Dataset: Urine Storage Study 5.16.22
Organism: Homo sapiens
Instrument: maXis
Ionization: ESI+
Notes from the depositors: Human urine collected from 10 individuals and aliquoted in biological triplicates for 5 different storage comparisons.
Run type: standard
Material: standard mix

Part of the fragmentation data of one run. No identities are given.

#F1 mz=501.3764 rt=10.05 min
121.0640 5 / 123.0433 7 / 137.0571 6 / 501.3774 100

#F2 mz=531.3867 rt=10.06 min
193.0884 3 / 325.1677 3 / 529.3741 5 / 529.4635 6 / 531.3868 100

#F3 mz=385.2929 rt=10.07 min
121.0649 9 / 123.0415 6 / 135.1171 4 / 255.1219 11 / 324.3304 7 / 383.2430 7 / 385.2914 100

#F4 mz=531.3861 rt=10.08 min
181.0823 3 / 183.0647 3 / 197.0805 4 / 209.0799 4 / 251.0835 3 / 271.1178 3 / 529.3405 4 / 529.4086 5 /
531.3872 100

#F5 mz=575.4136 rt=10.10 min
123.0405 4 / 269.1399 3 / 573.2969 4 / 573.4216 5 / 575.4131 100

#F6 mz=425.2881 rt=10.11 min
109.1003 4 / 121.0647 6 / 123.0427 12 / 147.0805 4 / 153.0512 6 / 179.0721 5 / 237.1124 6 / 295.1570 7 /
425.2880 100

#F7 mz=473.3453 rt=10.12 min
99.0424 3 / 123.0413 4 / 471.2494 3 / 471.3282 14 / 471.3638 7 / 473.3450 100

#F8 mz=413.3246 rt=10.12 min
123.0798 7 / 209.0783 5 / 413.3232 100

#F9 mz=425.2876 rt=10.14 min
123.0443 8 / 183.0615 5 / 209.0786 7 / 237.1088 8 / 277.2173 6 / 423.2316 6 / 425.2881 100

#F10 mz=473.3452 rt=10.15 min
197.0794 4 / 341.1522 3 / 471.2942 3 / 471.3423 7 / 473.3451 100

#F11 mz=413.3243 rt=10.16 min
71.0479 4 / 165.0988 4 / 181.0851 5 / 209.0779 6 / 267.1198 4 / 413.3255 100

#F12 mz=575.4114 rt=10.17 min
123.0396 4 / 123.0812 4 / 323.1467 4 / 573.3549 4 / 573.4219 9 / 573.5148 3 / 575.4139 100

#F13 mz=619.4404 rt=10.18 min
125.9915 6 / 168.0051 3 / 269.9385 3 / 270.9834 3 / 287.9475 4 / 289.9457 6 / 290.9260 4 / 291.9388 4 /
309.9525 4 / 329.9592 5 / 331.9544 16 / 333.9482 4 / 351.9612 7 / 352.9552 4 / 353.9520 3 / 371.9678 4 /
372.9521 3 / 373.9633 3 / 393.9728 24 / 394.9651 3 / 395.9637 4 / 411.9792 3 / 413.9773 17 / 415.9716 16 /
455.9908 15 / 457.9845 8 / 475.9923 23 / 477.9896 45 / 478.9699 3 / 540.0061 100 / 541.0065 8 / 558.0162 31 /
559.0234 4 / 602.0295 3 / 617.4302 4 / 619.4379 40

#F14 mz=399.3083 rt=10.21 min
121.0646 11 / 133.0890 2 / 165.0909 4 / 227.1311 4 / 379.3177 3 / 399.3079 100

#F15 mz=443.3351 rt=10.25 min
80.0264 2 / 93.0706 2 / 121.0648 1 / 123.0434 3 / 149.0961 2 / 183.0605 2 / 223.0976 2 / 237.1086 2 /
255.1216 2 / 441.2111 1 / 441.2870 1 / 441.3291 2 / 443.3357 100

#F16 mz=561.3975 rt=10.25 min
501.4202 3 / 559.4059 15 / 561.3980 100

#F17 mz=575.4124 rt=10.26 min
137.0578 4 / 179.0761 3 / 311.1460 4 / 573.2992 4 / 573.3871 5 / 573.4222 5 / 575.4143 100

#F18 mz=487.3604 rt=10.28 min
123.0419 4 / 131.0859 3 / 181.0836 2 / 485.3434 4 / 485.3841 4 / 487.3619 100

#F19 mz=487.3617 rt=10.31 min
95.0889 2 / 123.0403 3 / 209.0808 2 / 484.3770 2 / 485.3086 4 / 485.3504 4 / 487.3599 100

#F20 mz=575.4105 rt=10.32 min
139.0765 4 / 572.5141 9 / 573.4094 7 / 573.4917 4 / 575.4124 100

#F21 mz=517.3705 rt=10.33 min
123.0442 3 / 133.0873 3 / 299.0649 4 / 515.2529 3 / 515.3531 12 / 515.3938 11 / 517.3729 100

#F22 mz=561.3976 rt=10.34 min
123.0416 4 / 558.4445 4 / 559.3458 8 / 559.3851 20 / 559.4129 19 / 559.4722 4 / 561.3948 100

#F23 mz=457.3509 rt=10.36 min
123.0814 5 / 181.0792 5 / 211.0942 4 / 457.3500 100

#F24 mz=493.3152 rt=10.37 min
237.1086 4 / 490.3428 11 / 491.3390 5 / 493.3133 100

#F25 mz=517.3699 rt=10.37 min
123.0416 4 / 291.1108 3 / 461.2969 3 / 515.3552 15 / 515.3969 13 / 517.3721 100

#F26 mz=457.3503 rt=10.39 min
209.0790 6 / 213.1109 3 / 267.1188 3 / 269.1330 3 / 455.3387 4 / 457.3508 100

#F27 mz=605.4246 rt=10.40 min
251.1205 4 / 603.4431 21 / 605.4231 100

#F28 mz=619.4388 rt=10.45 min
209.0789 3 / 243.9421 3 / 247.9349 3 / 248.9137 2 / 269.9359 6 / 270.9825 2 / 289.9425 9 / 290.9323 2 /
291.9427 4 / 316.9484 2 / 329.9581 4 / 331.9519 8 / 333.9462 4 / 349.9614 3 / 351.9589 8 / 361.2391 2 /
373.9650 3 / 393.9727 21 / 395.9623 4 / 413.9737 13 / 415.9733 12 / 455.9861 11 / 457.9883 6 / 475.9933 20 /
476.9998 2 / 477.9908 29 / 478.9939 3 / 540.0065 100 / 541.0120 11 / 558.0163 29 / 559.0223 2 / 602.0197 2 /
617.3332 3 / 617.3850 4 / 617.4268 3 / 619.4377 44

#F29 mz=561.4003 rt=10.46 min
123.0425 3 / 197.0785 4 / 283.1174 3 / 559.3801 14 / 559.4185 14 / 561.3973 100

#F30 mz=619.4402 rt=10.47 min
125.9919 5 / 204.9708 4 / 267.9432 3 / 269.9388 6 / 287.9468 4 / 289.9453 7 / 290.0070 3 / 290.9283 6 /
291.9412 5 / 311.9433 2 / 329.9618 5 / 331.9499 12 / 333.9500 4 / 351.9583 4 / 353.9558 4 / 373.9592 5 /
393.9698 17 / 395.9671 4 / 413.9786 11 / 414.9676 3 / 415.9759 10 / 455.9855 19 / 457.9806 6 / 475.9922 19 /
477.9913 33 / 478.9816 7 / 539.9421 3 / 540.0076 100 / 541.0046 11 / 558.0143 36 / 559.0184 2 / 602.0209 3 /
617.3898 4 / 617.4254 5 / 617.4606 4 / 619.4407 55
